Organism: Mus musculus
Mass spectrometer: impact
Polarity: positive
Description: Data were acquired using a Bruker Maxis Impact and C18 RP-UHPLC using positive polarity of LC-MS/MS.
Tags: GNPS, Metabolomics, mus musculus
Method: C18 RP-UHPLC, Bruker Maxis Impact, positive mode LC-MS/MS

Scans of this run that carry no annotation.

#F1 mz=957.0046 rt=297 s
187.1404 100, 215.1332 27, 392.1841 26, 640.3514 24, 120.0768 22, 583.3115 22, 475.2137 16, 323.1653 15, 227.0985 15, 410.1969 14, 226.1141 14, 340.1534 14, 491.2509 11, 641.3560 11, 395.2208 10, 638.3305 10, 183.1439 9, 211.1390 9, 393.1873 8, 159.1103 8, 110.0676 8, 245.1233 8

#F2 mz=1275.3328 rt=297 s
475.2126 100, 583.3121 72, 227.0979 36, 1057.5173 34, 326.1631 31, 638.3389 29, 476.2165 24, 1032.5936 21, 1058.5251 19, 584.3151 18, 455.2550 15, 1033.5934 13, 340.1539 13, 871.4615 11, 342.1760 11, 365.2096 9, 308.1916 9, 395.2552 9, 908.4695 9, 868.4495 9, 409.2337 9, 639.3382 9

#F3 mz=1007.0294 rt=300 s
475.2131 100, 583.3121 94, 227.0981 70, 300.1873 64, 326.1635 58, 340.1552 55, 638.3423 50, 201.1191 45, 584.3153 42, 455.2550 39, 453.2359 35, 342.1739 32, 296.1902 29, 197.1244 29, 476.2155 29, 463.2497 27, 249.1229 24, 231.0925 23, 150.0563 23, 203.0992 22, 199.1030 22, 933.5259 21

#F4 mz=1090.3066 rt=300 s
640.3541 100, 392.1854 45, 641.3574 35, 323.1649 33, 410.1958 32, 491.2513 30, 187.1402 21, 526.2603 15, 120.0781 14, 543.3025 13, 395.2206 13, 673.3254 11, 509.2614 10, 215.1345 10, 787.4188 10, 393.1885 10, 295.1342 9, 187.1040 9, 492.2541 9, 1014.1821 9, 296.1536 8, 231.1652 8

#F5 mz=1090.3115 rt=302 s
640.3541 100, 392.1855 42, 323.1650 34, 641.3579 32, 491.2514 31, 410.1952 31, 187.1404 21, 120.0777 14, 526.2599 13, 543.3029 13, 395.2206 12, 673.3241 11, 215.1342 11, 509.2606 11, 295.1346 9, 1014.1822 8, 393.1876 8, 787.4196 8, 296.1541 8, 187.1037 8, 231.1652 7, 212.1350 7

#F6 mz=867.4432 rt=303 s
187.1405 100, 392.1850 57, 640.3528 38, 323.1645 33, 120.0782 31, 215.1321 31, 251.1452 25, 410.1952 24, 395.2200 23, 296.1544 20, 295.1358 18, 223.1498 18, 491.2542 17, 159.1083 17, 226.1146 14, 526.2601 14, 673.3321 14, 188.1432 13, 278.1448 13, 377.2080 12, 641.3599 12, 367.2286 11

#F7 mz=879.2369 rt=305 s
187.1402 100, 215.1342 36, 188.1442 17, 110.0690 16, 211.1396 15, 355.2545 13, 373.2624 13, 183.1439 11, 640.3559 9, 223.1499 8, 410.1979 7, 251.1461 7, 445.1801 7, 667.8310 6, 159.0891 6, 159.1092 6, 216.1387 6, 323.1646 6, 120.0782 6, 263.1337 6, 316.1470 6, 217.1317 6

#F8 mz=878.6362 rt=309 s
187.1403 100, 215.1339 34, 110.0700 18, 183.1456 13, 188.1421 13, 667.8289 11, 211.1412 10, 201.1195 10, 120.0795 10, 263.1321 9, 251.1451 9, 173.1238 9, 491.2493 8, 129.1003 8, 640.3513 8, 197.1252 8, 668.3287 7, 217.0751 6, 392.1731 6, 672.3131 6, 316.1455 6, 136.0739 6

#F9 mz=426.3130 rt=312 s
355.2567 100, 373.2664 46, 356.2610 30, 247.1642 18, 161.1288 11, 374.2700 11, 261.1791 10, 159.1123 10, 147.1130 10, 207.1340 9, 245.1494 9, 411.2104 9, 213.1582 8, 337.2456 7, 107.0827 7, 133.0976 6, 145.0977 6, 371.2520 6, 231.1706 6, 185.1303 5, 211.1447 5, 199.1425 5

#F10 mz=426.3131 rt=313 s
355.2564 100, 356.2598 25, 373.2674 8, 411.2131 7, 245.1482 7, 213.1592 6, 147.1131 5, 337.2464 5, 227.1750 4, 199.1439 4, 145.0980 4, 159.1130 4, 247.1639 3, 357.2619 3, 161.1286 3, 254.1983 3, 261.1805 3, 273.1792 3, 319.2371 3, 259.1652 2, 107.0831 2, 119.0838 2

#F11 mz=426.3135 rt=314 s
355.2563 100, 356.2591 24, 245.1483 7, 373.2675 7, 213.1592 7, 411.2136 6, 199.1443 5, 337.2448 5, 159.1123 4, 259.1637 4, 227.1749 4, 247.1632 4, 254.1984 4, 147.1136 4, 145.0965 4, 261.1807 4, 161.1288 3, 185.1280 3, 255.2039 3, 273.1800 3, 241.1897 3, 133.0979 3

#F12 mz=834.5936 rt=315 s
355.2566 100, 373.2668 91, 431.2685 62, 426.3129 29, 374.2700 25, 356.2608 24, 391.2744 8, 432.2710 7, 427.3181 7, 375.2753 4, 337.2455 3, 449.2795 3, 357.2598 3, 392.2827 2, 429.2575 2, 817.5739 2, 392.1846 1, 120.0789 1, 799.5609 1, 70.0649 1, 818.5616 1, 423.2288 1
